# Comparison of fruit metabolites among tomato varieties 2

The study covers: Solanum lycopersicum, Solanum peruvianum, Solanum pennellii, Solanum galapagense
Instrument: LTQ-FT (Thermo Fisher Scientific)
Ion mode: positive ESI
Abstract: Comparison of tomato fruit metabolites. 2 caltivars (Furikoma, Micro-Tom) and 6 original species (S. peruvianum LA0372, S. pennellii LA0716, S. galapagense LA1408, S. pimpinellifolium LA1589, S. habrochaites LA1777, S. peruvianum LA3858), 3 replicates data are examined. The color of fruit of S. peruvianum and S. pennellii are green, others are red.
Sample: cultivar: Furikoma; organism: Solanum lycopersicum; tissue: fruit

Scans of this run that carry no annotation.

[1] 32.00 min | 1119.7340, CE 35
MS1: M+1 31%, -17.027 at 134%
(421.923,323)
(531.362,93)
(665.608,282)
(716.651,281)
(794.340,258)
(795.147,999)
(957.160,261)
(1055.218,644)

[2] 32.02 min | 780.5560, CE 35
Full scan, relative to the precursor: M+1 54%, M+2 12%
(425.483,188)
(485.237,102)
(486.950,56)
(500.455,999)
(502.476,382)
(515.085,45)
(518.041,232)
(520.588,372)
(597.524,79)
(600.299,65)
(619.203,94)
(626.500,149)
(629.430,119)
(652.325,95)
(681.469,57)
(682.756,141)
(697.535,326)
(709.861,156)
(763.618,44)

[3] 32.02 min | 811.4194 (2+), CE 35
(308.242,22)
(666.220,107)
(667.007,42)
(679.804,92)
(680.486,461)
(681.497,26)
(722.736,76)
(723.354,56)
(727.909,24)
(728.599,30)
(736.916,999)
(737.987,39)
(780.400,17)
(788.299,135)
(789.022,62)
(793.586,104)
(794.509,41)
(802.120,45)
(995.417,21)
(1065.429,35)
(1066.419,54)
(1067.320,19)
(1164.471,75)
(1165.548,144)
(1166.528,48)
(1221.667,41)
(1222.512,54)
(1223.466,23)

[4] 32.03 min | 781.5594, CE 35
(401.159,74)
(424.039,82)
(439.316,56)
(500.176,390)
(501.345,93)
(502.311,479)
(503.659,417)
(518.297,171)
(519.196,351)
(519.859,127)
(521.105,538)
(565.306,175)
(572.504,134)
(598.623,103)
(614.886,57)
(627.960,49)
(636.430,112)
(665.781,117)
(681.392,126)
(683.943,49)
(692.228,151)
(698.314,45)
(707.882,153)
(712.649,153)
(722.626,425)
(731.369,92)
(737.413,239)
(763.258,999)

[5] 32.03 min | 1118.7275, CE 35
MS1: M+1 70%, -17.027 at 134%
(502.358,151)
(540.120,377)
(794.401,999)
(810.621,552)
(827.255,662)
(894.651,412)
(912.489,105)
(956.599,93)
(964.219,267)
(1059.396,286)
(1082.391,174)

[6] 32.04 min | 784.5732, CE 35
(321.214,409)
(378.257,350)
(407.461,97)
(478.332,90)
(491.468,102)
(502.102,232)
(504.052,748)
(522.868,206)
(553.350,404)
(576.949,573)
(581.380,122)
(586.255,82)
(599.449,243)
(622.455,899)
(629.636,177)
(630.263,233)
(643.503,476)
(648.959,231)
(668.286,175)
(686.599,183)
(697.852,999)
(723.006,297)
(725.365,184)
(751.992,855)
(766.021,505)
(766.650,213)
(775.367,804)

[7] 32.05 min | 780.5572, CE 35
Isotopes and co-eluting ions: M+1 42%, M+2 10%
(385.216,191)
(418.929,74)
(439.913,28)
(500.479,623)
(502.496,59)
(507.515,102)
(518.357,212)
(519.831,251)
(520.498,999)
(548.243,334)
(555.381,505)
(597.547,176)
(600.550,288)
(697.316,367)
(705.585,208)
(754.013,608)
(758.115,332)
(762.917,168)
(765.631,195)

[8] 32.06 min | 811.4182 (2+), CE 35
(456.257,19)
(538.125,19)
(666.196,121)
(667.121,23)
(671.680,21)
(680.261,494)
(681.035,164)
(722.962,169)
(727.776,23)
(728.546,38)
(736.367,174)
(737.120,999)
(787.852,19)
(788.515,211)
(793.584,111)
(794.415,29)
(802.120,62)
(994.283,23)
(995.504,27)
(1065.397,45)
(1066.466,57)
(1164.544,82)
(1165.531,160)
(1166.503,43)
(1221.419,38)
(1222.545,66)
(1223.598,25)
(1359.677,23)

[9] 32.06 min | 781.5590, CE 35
(441.396,130)
(444.061,243)
(500.521,879)
(501.499,129)
(502.381,671)
(503.262,999)
(509.503,260)
(518.610,454)
(519.522,753)
(520.193,262)
(521.520,899)
(549.099,209)
(570.563,403)
(581.061,177)
(597.615,112)
(601.391,287)
(689.049,98)
(703.294,69)
(704.515,148)
(761.339,385)
(762.989,878)
(764.006,524)

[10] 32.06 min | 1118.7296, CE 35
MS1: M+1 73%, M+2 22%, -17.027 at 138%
(514.542,240)
(519.796,595)
(682.386,214)
(857.870,679)
(956.740,216)
(983.637,999)
(1080.325,285)

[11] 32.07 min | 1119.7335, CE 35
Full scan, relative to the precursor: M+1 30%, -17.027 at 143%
(606.816,404)
(812.268,528)
(819.241,141)
(859.264,469)
(957.526,617)
(989.343,230)
(993.883,361)
(1066.504,999)
(1082.951,333)
(1083.784,318)
(1100.992,155)

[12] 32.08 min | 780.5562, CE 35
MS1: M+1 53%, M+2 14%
(313.321,290)
(500.333,409)
(502.327,988)
(518.383,424)
(520.190,472)
(559.279,999)
(566.169,96)
(641.070,157)
(646.153,230)
(681.432,97)
(682.226,77)
(697.069,297)
(762.084,116)
(763.507,135)
